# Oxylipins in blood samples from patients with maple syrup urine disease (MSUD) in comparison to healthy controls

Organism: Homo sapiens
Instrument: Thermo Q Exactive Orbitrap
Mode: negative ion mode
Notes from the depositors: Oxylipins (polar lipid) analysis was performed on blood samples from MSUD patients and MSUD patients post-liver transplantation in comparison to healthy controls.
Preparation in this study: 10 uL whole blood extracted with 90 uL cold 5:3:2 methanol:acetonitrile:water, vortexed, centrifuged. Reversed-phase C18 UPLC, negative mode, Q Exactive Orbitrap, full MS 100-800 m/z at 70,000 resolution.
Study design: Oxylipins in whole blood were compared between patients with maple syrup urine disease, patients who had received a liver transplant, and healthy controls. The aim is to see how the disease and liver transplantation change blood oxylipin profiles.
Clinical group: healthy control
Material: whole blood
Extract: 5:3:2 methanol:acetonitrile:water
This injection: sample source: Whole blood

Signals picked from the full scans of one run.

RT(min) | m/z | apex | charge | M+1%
0.52 | 229.020 | 1.1e5 | - | -
0.53 | 322.942 | 3.3e5 | - | -
0.53 | 210.940 | 3.0e5 | - | -
0.53 | 306.910 | 2.7e5 | - | -
0.53 | 142.982 | 1.6e5 | - | -
0.53 | 256.964 | 1.6e5 | - | -
0.53 | 208.952 | 1.3e5 | - | -
0.53 | 408.934 | 9.7e4 | - | -
0.53 | 252.099 | 8.7e4 | - | -
0.53 | 277.131 | 8.3e4 | - | -
0.53 | 280.913 | 3.6e5 | - | -
0.53 | 376.910 | 2.6e5 | - | -
0.53 | 392.897 | 2.5e5 | - | -
0.53 | 270.980 | 2.4e5 | - | -
0.53 | 378.907 | 1.6e5 | - | -
0.53 | 210.950 | 1.6e5 | - | -
0.53 | 139.983 | 1.5e5 | - | -
0.53 | 316.985 | 1.4e5 | - | -
0.53 | 393.898 | 1.2e5 | - | -
0.53 | 315.965 | 1.1e5 | - | -
0.54 | 284.995 | 1.9e5 | - | -
0.54 | 421.888 | 1.8e5 | - | -
0.54 | 426.919 | 1.8e5 | - | -
0.54 | 269.960 | 1.6e5 | - | -
0.54 | 311.970 | 1.3e5 | - | -
0.54 | 157.097 | 9.0e4 | - | -
0.54 | 320.936 | 3.6e5 | 1 | 35
0.54 | 279.916 | 2.7e5 | - | -
0.54 | 272.943 | 2.3e5 | - | -
0.54 | 359.946 | 2.1e5 | - | -
0.54 | 615.902 | 1.6e5 | - | -
0.54 | 336.914 | 1.5e5 | - | -
0.54 | 587.907 | 1.2e5 | - | -
0.54 | 243.980 | 1.1e5 | - | -
0.54 | 104.024 | 1.0e5 | - | -
0.54 | 323.943 | 9.5e4 | - | -
0.54 | 262.937 | 9.1e4 | - | -
0.54 | 172.993 | 8.0e4 | - | -
0.55 | 294.893 | 5.9e5 | - | -
0.55 | 474.923 | 4.6e5 | 1 | 45
